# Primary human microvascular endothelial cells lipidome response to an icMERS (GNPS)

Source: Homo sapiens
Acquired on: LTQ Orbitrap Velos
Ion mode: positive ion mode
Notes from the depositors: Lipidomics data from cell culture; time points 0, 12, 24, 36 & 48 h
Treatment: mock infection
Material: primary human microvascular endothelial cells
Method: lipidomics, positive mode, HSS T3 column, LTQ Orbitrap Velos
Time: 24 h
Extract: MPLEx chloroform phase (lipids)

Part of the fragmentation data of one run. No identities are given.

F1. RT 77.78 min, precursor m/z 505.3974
BEGIN PEAKS
(148.9916 36)
(153.1825 46)
(179.1882 61)
(197.1136 36)
(221.1205 85)
(269.2092 49)
(362.2469 46)
(369.2423 34)
(379.4073 52)
(392.9943 47)
(393.6608 32)
(418.5056 64)
(419.4272 32)
(430.2373 38)
(445.3278 66)
(446.7254 68)
(447.4200 48)
(459.1797 36)
(462.5241 34)
(469.4588 98)
(488.3418 100)
(489.4119 60)
END PEAKS

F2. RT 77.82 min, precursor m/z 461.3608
BEGIN PEAKS
(83.0490 10)
(85.1067 37)
(99.1212 37)
(113.1028 7)
(137.1816 1)
(141.1001 84)
(149.0867 7)
(155.1914 57)
(167.1134 2)
(289.1294 100)
(301.3340 2)
(303.2155 71)
(307.1732 41)
(309.3219 1)
(321.1588 33)
(401.4356 2)
(402.7741 2)
(403.3879 3)
(443.3347 6)
(444.2527 3)
(448.0006 1)
END PEAKS

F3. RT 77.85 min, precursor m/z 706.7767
BEGIN PEAKS
(184.1142 2)
(268.2891 3)
(282.3019 36)
(300.2929 6)
(324.3553 5)
(338.3687 62)
(339.3200 5)
(356.4015 2)
(412.4208 1)
(538.5983 13)
(548.6245 24)
(552.7092 3)
(576.6769 100)
(577.7668 20)
(578.7202 25)
(579.7226 4)
(594.7067 20)
(595.6972 4)
(618.6981 8)
(648.7358 2)
(662.8694 5)
(688.6313 3)
END PEAKS

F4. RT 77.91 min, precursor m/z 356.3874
BEGIN PEAKS
(300.4402 3)
(338.4213 100)
(339.4177 26)
END PEAKS

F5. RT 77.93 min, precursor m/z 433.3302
BEGIN PEAKS
(85.1204 36)
(141.1431 84)
(141.9720 2)
(149.0903 23)
(208.9686 1)
(275.2359 89)
(279.1555 2)
(289.2229 100)
(293.2397 27)
(307.3067 30)
(321.0045 7)
(322.9399 5)
(333.4019 2)
(345.3598 1)
(373.3868 2)
(405.4704 1)
(416.4381 6)
END PEAKS

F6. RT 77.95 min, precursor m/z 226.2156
BEGIN PEAKS
(122.1606 2)
(136.0859 3)
(138.1091 9)
(141.1370 24)
(148.1402 1)
(151.1812 2)
(164.1439 12)
(166.1475 28)
(167.0944 14)
(168.1537 12)
(169.1705 33)
(180.1723 67)
(181.2207 10)
(185.0685 14)
(192.2196 3)
(193.2314 19)
(198.1414 8)
(202.9108 2)
(208.1548 100)
(209.2189 27)
END PEAKS

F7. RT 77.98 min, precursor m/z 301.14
BEGIN PEAKS
(165.9787 5)
(193.7770 3)
(240.2313 21)
(245.0756 5)
(276.8190 7)
(277.8257 6)
(282.3146 49)
(283.3184 13)
(301.1403 100)
END PEAKS

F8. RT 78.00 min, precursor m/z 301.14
BEGIN PEAKS
(171.0873 6)
(187.2150 8)
(189.1136 9)
(215.2262 11)
(240.3028 62)
(241.0359 24)
(242.0067 21)
(245.1811 13)
(255.2144 20)
(259.1867 14)
(272.0224 6)
(273.1972 9)
(283.2021 100)
(284.2927 17)
END PEAKS

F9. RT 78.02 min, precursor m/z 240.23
BEGIN PEAKS
(81.1003 1)
(98.0785 2)
(123.0952 7)
(124.1138 4)
(138.0980 2)
(141.1678 21)
(166.1670 15)
(168.0412 2)
(170.1591 2)
(176.9063 1)
(180.2211 37)
(181.1158 54)
(182.0424 100)
(194.1713 54)
(198.1523 10)
(206.1411 4)
(208.1763 2)
(213.1822 2)
(222.1969 43)
(224.0404 1)
END PEAKS

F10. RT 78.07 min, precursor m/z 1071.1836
BEGIN PEAKS
(295.1913 2)
(323.3719 3)
(354.4192 2)
(370.4425 6)
(442.2499 3)
(449.3023 2)
(606.9003 3)
(707.2418 2)
(761.3534 3)
(775.1859 2)
(791.1602 2)
(832.8405 3)
(891.6017 2)
(950.2254 3)
(1013.2168 8)
(1023.4361 2)
(1032.1372 2)
(1035.2339 2)
(1036.3491 6)
(1052.1150 4)
(1053.2670 43)
(1054.2603 100)
END PEAKS

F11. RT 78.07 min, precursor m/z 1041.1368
BEGIN PEAKS
(99.9723 4)
(123.1169 5)
(168.0815 4)
(189.1205 3)
(320.8450 4)
(490.9125 4)
(556.6005 6)
(731.4450 4)
(779.8483 5)
(801.4033 3)
(970.9227 4)
(1041.1321 100)
END PEAKS

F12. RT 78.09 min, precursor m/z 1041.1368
BEGIN PEAKS
(602.9673 2)
(686.6449 3)
(715.8331 5)
(772.1978 4)
(773.0968 4)
(788.8108 3)
(828.3995 3)
(872.8969 3)
(881.5439 4)
(922.2245 3)
(943.1338 9)
(957.2687 3)
(972.4532 3)
(981.1552 7)
(984.4153 3)
(985.2042 4)
(997.0013 4)
(1005.2734 7)
(1006.2939 18)
(1013.6198 3)
(1023.2451 59)
(1024.2616 100)
END PEAKS

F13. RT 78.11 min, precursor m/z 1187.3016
BEGIN PEAKS
(332.1067 5)
(384.2836 5)
(514.9611 5)
(604.1165 4)
(766.8442 6)
(777.5239 6)
(782.9946 5)
(810.9653 4)
(1029.9982 5)
(1033.2397 6)
(1103.3192 10)
(1127.4250 5)
(1131.2864 6)
(1132.2329 27)
(1134.3468 6)
(1138.5240 12)
(1146.2816 4)
(1151.4103 20)
(1152.4877 12)
(1169.2806 100)
(1170.1647 33)
(1185.2697 7)
END PEAKS

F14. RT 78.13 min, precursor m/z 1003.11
BEGIN PEAKS
(268.2559 4)
(295.3323 4)
(298.3113 8)
(329.4076 4)
(579.0170 4)
(631.8527 5)
(732.2151 9)
(743.7786 6)
(749.7679 6)
(764.6538 5)
(786.8318 3)
(793.6511 6)
(809.7047 7)
(848.9406 4)
(913.1284 10)
(921.3592 4)
(943.3535 12)
(947.5291 6)
(964.4092 6)
(967.1371 7)
(985.2564 100)
(986.2848 88)
END PEAKS

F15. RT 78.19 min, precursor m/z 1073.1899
BEGIN PEAKS
(370.4354 4)
(599.8817 3)
(603.5942 3)
(632.6282 3)
(655.7739 3)
(705.3177 5)
(750.0260 4)
(830.6841 4)
(843.0570 3)
(952.2286 3)
(953.9543 3)
(960.9744 5)
(975.1863 6)
(995.0988 6)
(1013.0595 4)
(1017.0688 5)
(1025.3888 5)
(1043.2543 3)
(1045.3169 5)
(1053.9867 4)
(1055.2637 45)
(1056.2743 100)
END PEAKS

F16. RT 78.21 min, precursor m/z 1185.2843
BEGIN PEAKS
(356.3896 10)
(575.8558 10)
(620.8503 15)
(625.8834 12)
(633.8645 10)
(677.6115 12)
(737.8024 10)
(802.8861 10)
(906.1392 10)
(929.6716 12)
(1109.4698 19)
(1115.1080 12)
(1129.3115 11)
(1130.2554 19)
(1132.7985 10)
(1138.7393 14)
(1141.7987 15)
(1150.4878 68)
(1151.4203 16)
(1153.2251 10)
(1167.5984 100)
(1168.4797 77)
END PEAKS

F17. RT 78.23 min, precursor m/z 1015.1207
BEGIN PEAKS
(300.3383 39)
(338.3344 14)
(352.4171 14)
(356.1956 11)
(604.5512 12)
(659.6577 19)
(660.7906 13)
(687.7117 23)
(701.9570 9)
(715.6899 10)
(772.1412 13)
(868.8942 15)
(941.4533 10)
(952.1471 10)
(955.5690 14)
(962.1332 11)
(969.4150 12)
(977.5548 12)
(979.9347 22)
(997.1967 77)
(998.1742 100)
(1003.1696 13)
END PEAKS

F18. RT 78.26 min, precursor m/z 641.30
BEGIN PEAKS
(249.2854 4)
(267.2444 42)
(268.1357 2)
(279.3321 2)
(284.3566 2)
(333.3282 2)
(336.9279 2)
(340.1736 19)
(440.4955 2)
(449.4655 2)
(479.9776 2)
(524.6263 7)
(567.3511 2)
(579.7487 2)
(583.5010 6)
(585.4330 2)
(599.3979 2)
(605.8644 2)
(606.8516 2)
(609.7595 3)
(622.5742 11)
(624.1938 100)
END PEAKS

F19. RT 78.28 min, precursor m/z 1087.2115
BEGIN PEAKS
(285.0248 9)
(297.2894 11)
(356.3425 12)
(554.5783 11)
(564.7870 8)
(638.2130 10)
(655.7221 13)
(791.9952 17)
(804.9721 7)
(840.7273 9)
(872.9117 13)
(882.9650 8)
(942.1278 14)
(947.7444 16)
(962.3626 9)
(1032.0715 15)
(1034.1525 15)
(1052.4047 10)
(1057.9054 12)
(1069.1917 54)
(1070.1555 100)
(1071.2898 10)
END PEAKS

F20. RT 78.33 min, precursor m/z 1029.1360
BEGIN PEAKS
(195.2160 2)
(197.2289 2)
(238.9667 4)
(267.3214 3)
(284.1803 2)
(538.6189 2)
(589.7478 2)
(673.7090 3)
(683.9733 2)
(747.9438 2)
(798.2632 2)
(852.0415 2)
(875.1023 3)
(908.1524 3)
(968.8124 2)
(969.9384 2)
(993.7178 3)
(994.6138 2)
(999.0517 3)
(1010.5143 13)
(1011.4842 40)
(1012.2443 100)
END PEAKS

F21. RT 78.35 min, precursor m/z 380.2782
BEGIN PEAKS
(109.0856 9)
(153.1446 6)
(175.9493 4)
(193.0649 12)
(196.1202 13)
(209.2221 5)
(221.1910 9)
(224.2661 11)
(226.1650 10)
(234.2472 14)
(251.2567 5)
(264.2508 8)
(268.2842 13)
(289.0993 8)
(295.3146 23)
(306.2623 6)
(320.1739 40)
(321.1394 32)
(322.3235 21)
(345.3487 5)
(362.3087 100)
(363.1762 74)
END PEAKS

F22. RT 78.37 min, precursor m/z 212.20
BEGIN PEAKS
(57.9134 37)
(72.1070 100)
(95.1307 3)
(124.1656 11)
(126.1516 21)
(128.1018 4)
(137.1768 10)
(140.0833 10)
(147.9601 3)
(152.1655 53)
(155.1928 23)
(156.1628 3)
(157.0887 3)
(166.2063 36)
(170.0897 2)
(178.0900 4)
(179.1571 13)
(182.1157 3)
(184.0008 3)
(189.0428 2)
(194.1584 41)
(195.1813 96)
END PEAKS

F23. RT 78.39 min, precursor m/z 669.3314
BEGIN PEAKS
(207.2295 2)
(236.1223 2)
(277.1317 18)
(295.2726 100)
(295.9802 3)
(311.2727 7)
(312.3413 2)
(340.0608 34)
(399.3059 2)
(435.9655 2)
(525.5893 2)
(527.5818 2)
(534.8439 2)
(550.8904 4)
(552.5931 30)
(593.4670 2)
(611.3518 5)
(613.6647 3)
(641.8685 2)
(650.2039 3)
(651.4677 41)
(652.3232 98)
END PEAKS

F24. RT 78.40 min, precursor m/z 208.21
BEGIN PEAKS
(207.1936 1)
(208.1000 1)
(208.1357 1)
(208.1451 1)
(208.1690 25)
(208.2054 100)
END PEAKS

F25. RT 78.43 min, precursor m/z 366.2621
BEGIN PEAKS
(117.0723 3)
(135.0894 5)
(186.1593 3)
(194.1643 3)
(255.2638 4)
(260.8923 3)
(264.2582 4)
(282.9661 4)
(293.2852 4)
(296.2952 5)
(306.3787 4)
(307.0882 17)
(309.0440 100)
(310.3708 5)
(311.2219 12)
(320.2656 17)
(323.8614 4)
(324.7492 5)
(331.2731 13)
(340.0748 38)
(348.3339 24)
(349.4078 21)
END PEAKS

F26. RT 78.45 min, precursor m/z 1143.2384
BEGIN PEAKS
(636.8051 1)
(776.8390 1)
(861.7008 1)
(891.7109 2)
(1090.3363 2)
(1108.4039 2)
(1114.5084 1)
(1124.5717 1)
(1126.2878 100)
(1127.2255 2)
(1143.2302 23)
END PEAKS

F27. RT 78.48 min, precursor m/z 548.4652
BEGIN PEAKS
(96.0917 16)
(125.1291 18)
(155.0548 16)
(349.4314 21)
(490.3332 100)
END PEAKS

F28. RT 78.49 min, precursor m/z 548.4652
BEGIN PEAKS
(179.1550 14)
(264.2296 19)
(265.3315 13)
(313.3728 18)
(317.1775 11)
(348.3152 13)
(381.3638 9)
(398.3499 8)
(404.3749 8)
(415.0877 11)
(427.7621 8)
(460.3583 8)
(475.5311 11)
(479.1417 10)
(490.3232 100)
(491.5866 9)
(498.3982 10)
(509.4014 9)
(513.4890 8)
(526.8731 8)
(530.5767 66)
(531.5517 72)
END PEAKS

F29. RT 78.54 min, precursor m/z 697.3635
BEGIN PEAKS
(323.2836 100)
(324.1649 3)
(327.6538 2)
(340.0134 19)
(387.1394 2)
(396.2314 2)
(415.2784 3)
(425.4940 2)
(469.6526 3)
(552.7258 5)
(557.4384 3)
(563.4968 2)
(566.9739 2)
(580.8353 19)
(599.5771 6)
(637.4572 2)
(638.8361 4)
(639.6714 2)
(655.5275 2)
(666.3199 2)
(678.8852 14)
(680.2458 68)
END PEAKS

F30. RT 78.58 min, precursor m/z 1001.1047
BEGIN PEAKS
(327.2858 2)
(339.3335 3)
(381.4049 5)
(384.3532 2)
(591.6663 2)
(604.7633 3)
(678.8050 2)
(699.1262 2)
(732.7443 4)
(787.0052 3)
(874.4451 3)
(896.0214 3)
(917.0748 4)
(927.4637 3)
(939.0801 5)
(966.2123 7)
(970.0529 5)
(973.1009 2)
(983.2508 46)
(984.1992 100)
(985.0910 3)
(1001.0979 44)
END PEAKS

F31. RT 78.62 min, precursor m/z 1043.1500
BEGIN PEAKS
(300.2969 4)
(309.1588 3)
(338.7336 4)
(438.8378 3)
(715.7802 3)
(718.8896 5)
(802.8687 3)
(857.0353 3)
(868.1525 3)
(889.2108 8)
(945.1344 6)
(955.1143 4)
(983.3935 3)
(989.7744 8)
(997.1260 3)
(1007.0561 4)
(1008.2666 14)
(1009.2216 3)
(1013.2294 5)
(1025.2932 43)
(1026.2736 100)
(1026.9694 4)
END PEAKS

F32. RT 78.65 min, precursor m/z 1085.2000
BEGIN PEAKS
(248.9368 3)
(295.3174 2)
(435.4539 4)
(603.7153 4)
(827.2595 3)
(832.7195 3)
(857.1193 3)
(857.9075 3)
(868.9459 4)
(889.1190 3)
(894.3207 3)
(945.2213 2)
(964.2113 3)
(974.2629 3)
(992.5153 3)
(1024.5211 2)
(1025.3405 4)
(1029.2532 6)
(1050.2957 21)
(1055.2839 3)
(1067.1685 40)
(1068.1832 100)
END PEAKS

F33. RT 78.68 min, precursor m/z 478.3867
BEGIN PEAKS
(90.0999 3)
(102.1272 16)
(103.1307 8)
(128.9243 4)
(164.1750 3)
(167.9937 23)
(180.0220 4)
(263.9009 6)
(270.2064 4)
(304.9034 22)
(322.9135 22)
(360.8376 39)
(419.8512 100)
(460.4805 5)
END PEAKS

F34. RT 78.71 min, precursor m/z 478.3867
BEGIN PEAKS
(123.0843 7)
(168.1030 7)
(169.0445 5)
(311.2523 5)
(346.0909 6)
(350.3691 5)
(351.3611 10)
(404.4345 7)
(416.3688 6)
(418.2244 12)
(419.1386 19)
(420.2488 14)
(421.2874 11)
(422.4259 9)
(435.3016 4)
(436.8456 6)
(443.3285 7)
(446.2594 14)
(451.3710 8)
(460.2830 100)
(461.2688 34)
(462.6680 11)
END PEAKS

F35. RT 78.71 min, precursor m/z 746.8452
BEGIN PEAKS
(746.4430 1)
(746.5618 1)
(746.6060 1)
(746.8455 100)
(747.1108 1)
(747.1743 1)
END PEAKS

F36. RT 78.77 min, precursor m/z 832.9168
BEGIN PEAKS
(114.0537 1)
(124.9998 7)
(133.0005 1)
(184.0730 100)
(185.0753 2)
(225.9920 1)
(237.9251 1)
(282.3153 4)
(286.9981 2)
(296.3297 2)
(300.3254 55)
(324.3611 2)
(328.3555 3)
(338.3773 24)
(392.7525 1)
(529.9651 1)
(660.7445 2)
(691.3618 1)
(744.8210 3)
(785.9266 1)
(814.8966 2)
(832.9200 12)
END PEAKS

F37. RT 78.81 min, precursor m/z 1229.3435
BEGIN PEAKS
(755.6453 3)
(770.3908 3)
(905.9006 4)
(1116.9796 4)
(1132.4188 4)
(1144.9563 3)
(1153.5354 7)
(1172.3074 3)
(1173.3629 16)
(1174.2244 7)
(1176.2501 5)
(1177.4680 4)
(1180.4022 3)
(1193.4519 16)
(1194.4210 11)
(1198.3123 3)
(1206.3917 6)
(1210.4609 4)
(1211.4038 100)
(1212.4172 13)
(1213.2235 5)
(1227.3298 5)
END PEAKS

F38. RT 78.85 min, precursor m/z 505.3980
BEGIN PEAKS
(112.1094 5)
(114.0077 10)
(151.1777 9)
(235.1687 7)
(300.9347 7)
(349.3500 8)
(375.3058 13)
(378.2053 5)
(392.4167 7)
(417.2679 10)
(420.4785 5)
(436.3414 7)
(437.1718 8)
(443.9958 5)
(445.2877 24)
(451.9922 6)
(459.3726 5)
(464.2638 6)
(475.2225 6)
(487.5208 100)
(488.4181 34)
(497.0255 27)
END PEAKS

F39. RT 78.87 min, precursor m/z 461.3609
BEGIN PEAKS
(99.1061 42)
(113.1267 8)
(137.1814 1)
(141.1244 84)
(149.0187 10)
(154.1127 2)
(155.1600 68)
(167.1517 2)
(287.8173 4)
(289.1159 100)
(289.8714 2)
(293.1994 1)
(302.0901 8)
(303.1651 82)
(307.1876 42)
(321.1823 31)
(401.4783 2)
(403.3520 4)
(405.3483 1)
(443.3375 5)
(444.2588 1)
END PEAKS

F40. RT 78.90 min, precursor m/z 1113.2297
BEGIN PEAKS
(267.3160 4)
(332.3338 3)
(340.1759 3)
(463.6770 3)
(474.5095 3)
(605.5371 6)
(634.8001 5)
(774.3141 3)
(810.3383 3)
(841.9761 4)
(860.3454 3)
(962.5933 3)
(964.2051 3)
(1050.4402 3)
(1053.7933 3)
(1055.2910 7)
(1068.9924 3)
(1077.6660 3)
(1078.4716 4)
(1079.3503 3)
(1095.1058 33)
(1096.2230 100)
END PEAKS

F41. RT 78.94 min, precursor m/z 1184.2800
BEGIN PEAKS
(467.4612 6)
(595.7650 5)
(638.8484 3)
(703.8563 3)
(706.0213 2)
(867.8307 2)
(885.9442 3)
(931.4341 3)
(957.3215 4)
(1013.4308 3)
(1044.3729 3)
(1046.3610 3)
(1058.4017 2)
(1071.6100 10)
(1099.4928 2)
(1100.7710 3)
(1131.5326 5)
(1146.7089 3)
(1149.4087 20)
(1166.4806 35)
(1167.3368 100)
(1184.2850 85)
END PEAKS

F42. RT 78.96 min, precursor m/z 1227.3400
BEGIN PEAKS
(297.3459 8)
(387.3586 16)
(577.0770 14)
(630.6044 13)
(637.5892 9)
(690.1872 9)
(831.2723 9)
(906.0493 8)
(949.0295 12)
(1018.4092 9)
(1029.4314 9)
(1091.4728 22)
(1125.0431 10)
(1130.4434 10)
(1151.4062 15)
(1171.5072 16)
(1172.3320 9)
(1174.5062 18)
(1192.5835 64)
(1209.5875 64)
(1210.6528 100)
(1224.3187 13)
END PEAKS

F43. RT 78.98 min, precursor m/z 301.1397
BEGIN PEAKS
(240.2321 4)
(240.9948 1)
(245.0768 1)
(276.8183 1)
(277.8220 1)
(282.3157 1)
(301.1400 100)
END PEAKS

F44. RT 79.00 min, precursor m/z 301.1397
BEGIN PEAKS
(99.0952 10)
(107.1053 4)
(139.9280 11)
(175.0981 11)
(191.0817 3)
(199.0627 8)
(241.2296 32)
(242.1897 8)
(245.2460 26)
(255.3046 35)
(258.9531 12)
(269.2882 4)
(281.1818 5)
(283.2202 100)
(284.2416 24)
(285.1783 7)
END PEAKS

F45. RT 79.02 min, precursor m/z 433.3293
BEGIN PEAKS
(85.0896 52)
(99.0878 25)
(127.0810 59)
(141.1215 83)
(149.0137 19)
(167.1188 4)
(272.9724 2)
(275.1290 91)
(275.8055 2)
(288.0686 8)
(289.1531 100)
(293.2566 22)
(307.1985 27)
(309.3570 2)
(320.9746 7)
(322.9537 7)
(375.3196 4)
(387.3513 2)
(390.8534 2)
(405.3451 2)
(415.3766 7)
(416.3738 6)
END PEAKS

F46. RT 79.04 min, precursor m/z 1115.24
BEGIN PEAKS
(253.2783 8)
(268.0665 4)
(279.3384 6)
(351.8666 6)
(356.3332 17)
(404.4228 4)
(411.0892 5)
(674.8712 7)
(735.8393 7)
(767.5838 6)
(807.2014 10)
(809.8497 4)
(854.0931 6)
(880.0529 9)
(888.9260 8)
(1027.5222 6)
(1044.8611 4)
(1051.4763 5)
(1079.3467 8)
(1096.9587 45)
(1098.2131 100)
(1098.9187 8)
END PEAKS

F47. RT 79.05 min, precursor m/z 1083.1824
BEGIN PEAKS
(92.0735 4)
(95.0846 5)
(97.1018 6)
(137.1331 7)
(154.9413 5)
(235.1327 4)
(246.8447 6)
(279.3257 6)
(311.7824 5)
(398.8238 7)
(489.3497 5)
(624.9492 6)
(646.6888 6)
(675.2795 6)
(763.7440 6)
(879.2545 6)
(1000.1436 6)
(1066.1715 9)
(1083.1818 100)
END PEAKS

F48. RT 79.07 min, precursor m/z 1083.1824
BEGIN PEAKS
(483.6734 2)
(505.8401 5)
(602.6722 3)
(732.8051 2)
(776.0179 2)
(802.0192 2)
(834.3271 4)
(858.1436 3)
(958.1921 4)
(970.3518 3)
(980.3582 2)
(985.2021 4)
(1023.3765 3)
(1023.9872 4)
(1025.3611 2)
(1039.6150 2)
(1041.1948 5)
(1047.4231 7)
(1048.4669 15)
(1049.3291 5)
(1065.3143 56)
(1066.3253 100)
END PEAKS

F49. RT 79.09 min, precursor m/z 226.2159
BEGIN PEAKS
(56.9190 4)
(58.0232 19)
(123.0243 2)
(153.0666 4)
(155.1971 3)
(163.0702 2)
(169.0879 31)
(180.1772 64)
(181.2004 9)
(185.0510 19)
(186.1225 3)
(190.2314 3)
(192.1784 10)
(193.2003 19)
(198.1518 2)
(208.2533 100)
(209.2434 51)
(210.1988 2)
END PEAKS

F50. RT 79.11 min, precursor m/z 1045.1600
BEGIN PEAKS
(358.3628 4)
(437.5046 16)
(479.5101 4)
(593.5097 7)
(604.7417 4)
(633.6611 4)
(639.1695 4)
(648.8500 4)
(679.0889 6)
(751.0952 4)
(810.7627 6)
(811.8174 12)
(858.9401 4)
(957.1562 4)
(982.0182 10)
(984.8699 8)
(989.8760 7)
(1005.2217 6)
(1009.8555 6)
(1015.2023 8)
(1027.1387 23)
(1028.1371 100)
END PEAKS

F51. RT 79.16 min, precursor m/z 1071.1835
BEGIN PEAKS
(225.2850 5)
(239.2945 6)
(265.1020 3)
(277.2624 5)
(281.3113 6)
(295.1358 3)
(393.3392 3)
(534.4319 4)
(622.7849 3)
(659.6741 4)
(676.8910 2)
(705.9454 3)
(771.8644 3)
(774.1188 4)
(833.0259 3)
(868.6468 4)
(1023.2350 6)
(1034.1259 7)
(1036.2594 4)
(1052.6125 15)
(1053.5254 65)
(1054.2441 100)
END PEAKS

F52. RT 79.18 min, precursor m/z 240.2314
BEGIN PEAKS
(72.0676 18)
(123.0825 4)
(125.1368 5)
(138.9003 4)
(142.1024 6)
(147.1629 7)
(153.0684 4)
(155.1999 9)
(164.1994 25)
(168.1768 5)
(169.2065 50)
(175.1903 7)
(178.0689 8)
(180.2227 68)
(181.1176 78)
(182.0762 100)
(194.1689 41)
(198.2378 5)
(207.1926 49)
(212.2703 4)
(222.1906 55)
(223.2638 53)
END PEAKS

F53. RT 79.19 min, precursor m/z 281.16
BEGIN PEAKS
(109.1001 20)
(149.0230 69)
(150.0264 98)
(151.0278 100)
(189.0485 13)
(199.8756 17)
(225.0714 17)
(241.9872 22)
END PEAKS

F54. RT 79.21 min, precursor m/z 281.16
BEGIN PEAKS
(149.1559 11)
(150.1411 9)
(151.0763 9)
(167.1495 2)
(169.1227 1)
(206.1691 40)
(207.1030 100)
(207.9164 1)
(222.2629 1)
(239.2762 1)
(254.2642 1)
(263.2654 18)
END PEAKS

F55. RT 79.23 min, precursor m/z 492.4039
BEGIN PEAKS
(156.1249 6)
(256.0933 8)
(264.3009 11)
(304.3292 14)
(314.2048 9)
(365.4378 9)
(377.2785 8)
(380.3789 14)
(382.1674 8)
(387.1070 7)
(421.3083 8)
(431.4272 8)
(432.4344 8)
(433.3512 31)
(434.5053 27)
(436.3301 9)
(447.2888 53)
(448.2314 10)
(456.2770 8)
(474.3725 100)
(475.2706 74)
(483.8914 20)
END PEAKS

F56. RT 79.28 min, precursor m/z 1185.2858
BEGIN PEAKS
(580.5977 1)
(680.7946 1)
(704.0042 1)
(835.9363 1)
(905.7356 2)
(948.1135 1)
(1169.2849 100)
(1170.0485 4)
END PEAKS

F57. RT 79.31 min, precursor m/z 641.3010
BEGIN PEAKS
(165.0977 1)
(267.2379 42)
(274.1280 1)
(283.2834 3)
(284.2711 1)
(340.0340 17)
(392.4490 1)
(393.4121 1)
(473.7137 2)
(496.5416 2)
(524.5342 4)
(550.4799 2)
(578.6987 2)
(605.6721 2)
(606.5852 1)
(622.9044 12)
(624.1703 100)
END PEAKS

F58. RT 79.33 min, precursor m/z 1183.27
BEGIN PEAKS
(303.2813 2)
(465.6533 1)
(520.5654 2)
(593.3900 1)
(594.9044 5)
(599.6033 1)
(813.7982 1)
(958.8174 1)
(987.1886 2)
(1070.5208 2)
(1088.3718 1)
(1124.2496 1)
(1130.4275 7)
(1147.4912 4)
(1148.3622 8)
(1150.2257 1)
(1166.3009 100)
(1166.9814 4)
(1175.0392 2)
(1179.2483 1)
END PEAKS

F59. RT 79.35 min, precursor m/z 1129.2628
BEGIN PEAKS
(415.4348 20)
(638.6528 20)
(643.8591 14)
(730.8100 16)
(750.7339 16)
(763.9345 24)
(794.0552 24)
(795.0095 18)
(842.0735 27)
(845.7405 27)
(859.8870 14)
(861.7972 19)
(877.6409 57)
(897.3022 18)
(964.2540 25)
(977.1198 35)
(991.2131 13)
(1102.3035 14)
(1111.7390 28)
(1112.5421 100)
(1113.3348 51)
(1116.1403 20)
END PEAKS

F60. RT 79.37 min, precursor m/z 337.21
BEGIN PEAKS
(99.0991 4)
(115.1024 3)
(116.8474 3)
(121.0997 18)
(123.0879 6)
(137.1671 6)
(149.1649 3)
(169.1327 6)
(238.1981 3)
(240.1676 8)
(244.2172 4)
(251.2009 5)
(252.1464 7)
(273.0651 9)
(274.1418 5)
(277.2421 20)
(279.2248 9)
(295.2376 16)
(301.2557 14)
(302.3014 4)
(318.2359 3)
(319.3863 100)
END PEAKS

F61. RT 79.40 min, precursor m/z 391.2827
BEGIN PEAKS
(113.1152 29)
(149.0429 100)
(167.0411 19)
(261.0431 14)
(279.1609 87)
END PEAKS

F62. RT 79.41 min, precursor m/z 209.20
BEGIN PEAKS
(139.1638 8)
(148.9706 100)
(167.0498 47)
(168.8822 1)
(182.2206 8)
(191.0195 84)
END PEAKS

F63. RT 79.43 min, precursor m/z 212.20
BEGIN PEAKS
(72.0882 100)
(113.1373 5)
(114.1412 3)
(115.1015 2)
(126.1180 30)
(128.1303 6)
(133.0899 4)
(135.9831 2)
(139.1652 4)
(150.1762 14)
(152.1860 67)
(155.1692 26)
(166.1103 23)
(170.1991 2)
(170.9610 32)
(177.9807 5)
(178.8411 3)
(194.1872 73)
(195.1885 51)
(196.2365 6)
END PEAKS
